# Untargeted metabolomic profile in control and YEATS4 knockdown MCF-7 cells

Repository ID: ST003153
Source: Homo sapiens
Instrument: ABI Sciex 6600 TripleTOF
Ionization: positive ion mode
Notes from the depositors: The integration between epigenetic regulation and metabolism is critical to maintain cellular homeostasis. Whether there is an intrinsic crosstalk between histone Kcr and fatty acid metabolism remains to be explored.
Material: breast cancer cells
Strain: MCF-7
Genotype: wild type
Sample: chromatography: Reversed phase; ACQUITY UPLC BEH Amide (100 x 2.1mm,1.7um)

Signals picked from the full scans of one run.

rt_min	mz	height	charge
3.61	148.065	2.3e3	-
3.61	191.055	2.0e3	-
3.61	220.116	1.4e3	-
3.63	263.149	7.3e3	1
3.63	347.010	7.2e3	-
3.63	189.013	4.3e3	-
3.63	217.091	3.9e3	-
3.63	526.334	2.8e3	1
3.63	361.287	2.6e3	1
3.63	621.329	2.0e3	1
3.63	288.202	1.6e3	-
3.63	118.089	1.5e3	-
3.64	229.106	3.1e3	-
3.64	86.099	1.8e3	-
3.64	414.349	1.4e3	-
3.65	524.319	5.2e3	1
3.65	185.170	1.4e3	-
3.66	253.128	7.6e3	1
3.66	339.303	6.7e3	1
3.66	351.198	4.0e3	1
3.66	599.345	2.5e3	1
3.66	528.359	2.2e3	-
3.67	119.076	1.3e4	-
3.67	307.056	1.0e4	1
3.67	298.026	7.9e3	1
3.67	437.051	7.3e3	1
3.67	117.060	4.6e3	-
3.67	141.013	3.4e3	-
3.67	223.115	2.8e3	-
3.67	350.022	2.7e3	-
3.67	91.057	2.6e3	-
3.67	305.108	1.8e3	-
3.67	183.026	1.8e3	-
3.67	320.010	1.6e3	-
3.67	330.036	1.5e3	-
3.68	238.001	6.7e3	1
3.68	279.031	5.5e3	-
3.68	158.122	5.2e3	-
3.68	328.038	3.5e3	-
3.68	206.088	3.2e3	-
3.68	285.062	2.8e3	-
3.68	456.023	2.3e3	1
3.68	426.011	2.1e3	-
3.68	281.028	1.9e3	-
3.68	175.124	1.5e3	-
3.68	461.032	1.3e3	-
3.69	225.078	1.1e4	1
3.69	245.068	3.5e3	-
3.72	217.115	2.9e3	-
3.72	313.286	1.9e3	-
3.72	491.349	1.4e3	-
3.72	758.250	1.3e3	-
3.73	257.084	1.2e4	-
3.73	273.058	8.1e3	1
3.73	245.431	5.3e3	-
3.73	230.129	3.3e3	-
3.73	496.286	2.7e3	-
3.73	429.016	2.0e3	-
3.73	280.174	1.5e3	-
3.73	287.989	1.4e3	-
3.74	316.998	9.6e3	1
3.74	124.090	7.1e3	-
3.74	311.270	5.3e3	-
3.74	603.317	2.5e3	-
3.74	571.310	2.2e3	1
3.74	498.299	1.8e3	1
3.74	621.326	1.6e3	-
3.74	209.087	1.4e3	-
3.75	150.082	1.2e4	-
3.75	583.349	9.9e3	1
3.75	601.359	6.2e3	1
3.75	328.234	2.5e3	1
3.75	639.305	2.4e3	-
3.75	233.158	2.3e3	-
3.75	100.938	2.2e3	-
3.75	535.018	2.1e3	-
3.75	274.985	1.9e3	-
3.75	623.342	1.9e3	1
3.75	375.179	1.8e3	-
3.75	74.098	1.4e3	-
3.75	171.022	1.3e3	-
3.76	302.159	5.5e3	-
3.76	229.162	4.3e3	-
3.76	342.074	3.7e3	1
3.76	95.026	2.0e3	-
3.76	301.020	1.5e3	-
3.77	581.331	5.4e3	1
3.77	158.122	4.5e3	-
3.77	599.343	4.3e3	-
3.77	396.193	3.8e3	-
3.77	378.179	1.7e3	-
3.78	176.043	2.8e3	-
3.80	152.075	2.5e3	-
3.80	253.128	1.7e3	1
3.81	555.316	6.4e3	1
3.81	573.327	3.7e3	1
3.81	227.194	2.4e3	-
3.81	455.328	1.6e3	1
3.81	505.005	1.5e3	1
3.81	237.063	1.4e3	-
3.81	187.033	1.4e3	-
3.84	553.298	2.4e3	-
3.84	326.157	2.1e3	1
3.84	244.973	2.0e3	-
3.84	126.069	1.8e3	-
3.84	571.310	1.6e3	-
3.84	474.996	1.5e3	1
3.85	197.135	2.8e3	-
3.85	208.177	2.1e3	1
3.85	399.004	2.1e3	-
3.86	286.986	1.0e4	-
3.86	210.997	4.3e3	-
3.86	185.087	1.5e3	-
3.88	104.110	6.8e3	1
3.88	159.001	3.1e3	-
3.88	214.961	2.8e3	-
3.88	338.980	2.7e3	1
3.88	368.992	2.0e3	1
3.88	444.982	1.8e3	1
3.88	169.139	1.6e3	-
3.89	118.089	4.4e3	-
3.89	304.197	1.5e3	-
3.90	226.090	2.3e3	-
3.90	253.127	2.0e3	-
3.91	337.182	2.4e3	-
3.91	216.113	2.0e3	-
3.93	107.052	1.3e4	-
3.93	572.161	1.3e4	-
3.93	191.092	1.2e4	-
3.93	91.057	1.1e4	-
3.93	307.154	8.9e3	-
3.93	391.108	8.5e3	-
3.93	93.072	8.0e3	-
3.93	102.049	7.0e3	-
3.93	286.584	6.4e3	-
3.93	518.232	5.9e3	1
3.93	353.148	5.1e3	1
3.93	388.103	4.3e3	-
3.93	266.083	3.9e3	-
3.93	535.215	3.6e3	-
3.93	175.124	3.5e3	-
3.93	737.246	3.4e3	1
3.93	591.671	3.2e3	-
3.93	148.080	3.1e3	-
3.93	105.072	2.6e3	-
3.93	210.058	2.3e3	-
3.93	798.236	2.3e3	1
3.93	759.230	2.2e3	-
3.93	373.119	2.2e3	-
3.93	721.268	2.0e3	-
3.93	462.656	1.8e3	2
3.93	110.074	1.4e3	-
3.93	361.136	1.4e3	-
3.94	79.057	1.3e4	-
3.94	132.084	1.3e4	1
3.94	611.172	1.1e4	-
3.94	245.067	8.0e3	-
3.94	170.065	7.5e3	-
3.94	117.060	6.1e3	-
3.94	130.069	5.4e3	-
3.94	650.185	5.4e3	-
3.94	119.076	5.0e3	-
3.94	430.119	4.4e3	-
3.94	119.723	4.4e3	-
3.94	143.078	4.4e3	-
3.94	387.100	3.7e3	-
3.94	448.153	3.5e3	-
3.94	115.057	3.3e3	-
3.94	689.199	3.1e3	-
3.94	776.262	2.6e3	-
3.94	306.090	2.6e3	-
3.94	603.190	2.5e3	-
3.94	165.589	2.1e3	-
3.94	837.256	2.0e3	-
3.94	262.084	1.8e3	-
3.94	229.090	1.8e3	-
3.94	426.112	1.7e3	-
3.94	413.171	1.6e3	-
3.94	979.298	1.5e3	-
3.95	243.054	1.3e4	-
3.95	248.086	8.4e3	-
3.95	282.038	3.0e3	-
3.95	304.082	1.9e3	-
3.95	407.608	1.7e3	-
3.95	82.055	1.7e3	-
3.95	250.083	1.7e3	-
3.95	375.128	1.7e3	-
3.95	187.505	1.3e3	-
3.96	231.457	1.3e4	-
3.96	303.075	9.5e3	-
3.96	195.070	8.5e3	-
3.96	362.035	8.2e3	-
3.96	467.099	3.8e3	1
3.96	294.076	3.4e3	-
3.96	155.076	2.1e3	-
3.96	271.007	1.9e3	-
3.96	407.084	1.3e3	-
3.97	330.135	9.6e3	-
3.97	85.030	8.8e3	-
3.97	286.046	8.7e3	-
3.97	240.993	4.6e3	-
3.97	392.049	3.2e3	-
3.97	320.025	3.2e3	-
3.97	346.059	2.1e3	-
3.97	444.044	2.1e3	-
3.97	401.051	2.0e3	-
3.97	325.060	2.0e3	-
3.97	506.117	2.0e3	-
3.97	451.121	1.6e3	-
3.97	758.250	1.6e3	-
3.97	198.050	1.6e3	-
3.98	316.058	1.8e3	-
3.98	316.999	1.4e3	-
3.99	338.979	3.6e3	-
3.99	395.130	2.7e3	-
3.99	414.969	2.5e3	-
3.99	98.074	1.6e3	-
3.99	363.040	1.5e3	-
3.99	403.090	1.4e3	-
3.99	241.996	1.3e3	-
3.99	684.233	1.3e3	-
4.00	192.093	6.0e3	-
4.00	214.961	3.6e3	-
4.00	180.985	3.6e3	-
4.00	83.013	2.1e3	-
4.00	611.208	1.3e3	-
4.01	136.065	6.6e3	-
4.01	104.110	5.2e3	-
4.01	252.179	5.1e3	-
4.01	240.997	4.1e3	-
4.01	371.333	2.7e3	-
4.01	145.080	1.5e3	-
4.01	198.984	1.3e3	-
4.02	218.100	1.3e3	-
4.03	276.058	2.4e3	-
4.03	238.103	1.9e3	-
4.05	374.154	2.8e3	-
4.05	318.150	2.6e3	-
4.05	283.139	2.3e3	-
4.05	291.080	2.2e3	-
4.05	466.241	1.4e3	-
4.05	543.203	1.3e3	-
4.06	304.174	1.3e4	-
4.06	170.054	1.3e4	1
4.06	319.166	1.2e4	-
4.06	260.063	1.1e4	1
4.06	214.100	1.1e4	1
4.06	174.044	9.1e3	-
4.06	361.179	8.6e3	1
4.06	222.105	7.9e3	1
4.06	204.094	7.8e3	-
4.06	342.182	7.1e3	-
4.06	320.131	6.5e3	2
4.06	416.277	5.8e3	1
4.06	432.255	5.7e3	1
4.06	345.199	5.6e3	1
4.06	504.189	5.6e3	1
4.06	410.069	5.1e3	1
4.06	175.125	4.8e3	-
4.06	293.167	4.5e3	2
4.06	302.664	4.0e3	-
4.06	301.657	3.9e3	-
4.06	186.082	3.8e3	-
4.06	385.680	3.8e3	2
4.06	527.191	3.3e3	-
4.06	305.149	3.3e3	-
4.06	473.222	3.2e3	-
4.06	130.101	3.2e3	-
4.06	237.115	2.9e3	-
4.06	244.610	2.8e3	-
4.06	426.047	2.7e3	-
4.06	585.326	2.5e3	1
4.06	454.224	2.2e3	1
4.06	623.288	2.2e3	-
4.06	514.249	2.1e3	1
4.06	348.065	2.0e3	-
4.06	770.353	1.8e3	-
4.06	451.231	1.7e3	-
4.06	387.190	1.6e3	-
4.06	203.145	1.6e3	-
4.06	402.673	1.5e3	-
4.06	294.674	1.4e3	-
4.06	530.226	1.4e3	-
4.06	338.160	1.3e3	-
4.06	378.191	1.3e3	2
4.06	394.683	1.3e3	2
4.06	601.303	1.3e3	-
4.06	409.073	1.3e3	-
4.07	605.171	8.1e3	1
4.07	399.127	7.2e3	-
4.07	382.081	4.6e3	-
4.07	138.058	3.6e3	-
4.07	377.157	2.6e3	-
4.07	228.099	2.6e3	-
4.07	70.067	2.4e3	-
4.07	229.093	2.3e3	-
4.07	321.640	2.0e3	-
4.07	423.177	1.9e3	-
4.07	383.150	1.8e3	1
4.07	461.683	1.8e3	-
4.07	168.071	1.5e3	-
4.07	488.210	1.3e3	1
4.07	326.157	1.3e3	-
4.08	138.060	2.1e3	-
4.08	552.209	1.3e3	-
4.10	329.053	1.4e3	-
4.12	139.102	3.3e3	-
4.12	414.970	2.2e3	-
4.12	433.113	2.1e3	1
4.15	245.070	1.9e3	-
4.15	113.111	1.5e3	-
4.15	72.083	1.4e3	-
4.16	136.066	7.6e3	-
4.16	268.114	5.3e3	1
4.16	219.141	4.9e3	-
4.16	246.104	1.7e3	-
4.16	369.126	1.6e3	-
4.16	415.271	1.3e3	-
4.17	229.163	4.4e3	-
4.18	204.040	4.4e3	-
4.18	144.106	2.2e3	-
4.18	495.257	2.2e3	-
4.18	362.036	2.2e3	1
4.18	117.051	2.1e3	-
4.20	307.134	7.8e3	-
4.20	214.961	3.7e3	-
4.20	338.981	3.1e3	1
4.20	317.114	2.0e3	-
4.20	257.977	1.9e3	-
4.22	270.213	4.6e3	-
4.22	357.122	3.5e3	-
4.22	284.590	1.3e3	-
4.23	69.072	1.1e4	-
4.23	399.128	1.0e4	1
4.23	361.179	1.0e4	1
4.23	167.053	8.1e3	-
4.23	320.129	7.7e3	2
4.23	342.183	6.1e3	1
4.23	207.214	5.9e3	-
4.23	504.189	4.7e3	1
4.23	293.166	3.7e3	-
4.23	770.354	3.4e3	1
4.23	244.610	3.0e3	-
4.23	462.216	2.8e3	2
4.23	318.148	2.8e3	-
4.23	383.149	2.7e3	-
4.23	514.249	2.6e3	1
4.23	286.181	2.4e3	-
4.23	623.286	2.3e3	-
4.23	337.122	2.0e3	-
4.23	195.104	1.9e3	1
4.23	359.197	1.7e3	-
4.23	552.212	1.6e3	-
4.23	402.673	1.6e3	-
4.23	601.304	1.6e3	-
4.23	487.199	1.6e3	2
4.23	530.226	1.5e3	-
4.23	657.267	1.4e3	-
4.23	276.191	1.4e3	-
4.23	699.273	1.4e3	1
4.23	369.102	1.3e3	-
4.24	319.166	1.2e4	-
4.24	235.604	1.1e4	-
4.24	214.100	1.0e4	1
4.24	323.138	9.4e3	-
4.24	285.177	5.9e3	-
4.24	432.256	5.7e3	1
4.24	416.277	5.4e3	-
4.24	345.199	4.5e3	1
4.24	305.147	2.7e3	-
4.24	585.325	2.6e3	-
4.24	454.224	2.1e3	-
4.24	386.181	1.9e3	-
4.24	470.704	1.6e3	-
4.24	466.238	1.3e3	-
4.26	247.210	2.5e3	-
4.26	279.615	1.9e3	-
4.27	389.174	7.7e3	1
4.27	558.224	7.4e3	1
4.27	257.156	6.0e3	-
4.27	216.061	4.9e3	-
4.27	103.797	4.6e3	-
4.27	235.175	3.6e3	-
4.27	373.195	3.4e3	-
4.27	364.139	3.1e3	2
4.27	646.241	2.6e3	-
4.27	497.241	2.2e3	-
4.27	592.206	1.8e3	1
4.27	234.070	1.8e3	-
4.27	375.161	1.5e3	-
4.27	408.151	1.3e3	-
4.28	184.102	8.1e3	-
4.28	477.195	5.8e3	-
4.28	487.144	2.3e3	-
4.28	90.057	2.2e3	-
4.28	299.102	1.8e3	-
4.28	416.070	1.7e3	-
4.28	427.121	1.3e3	-
4.29	60.082	4.2e3	-
4.29	248.089	3.0e3	-
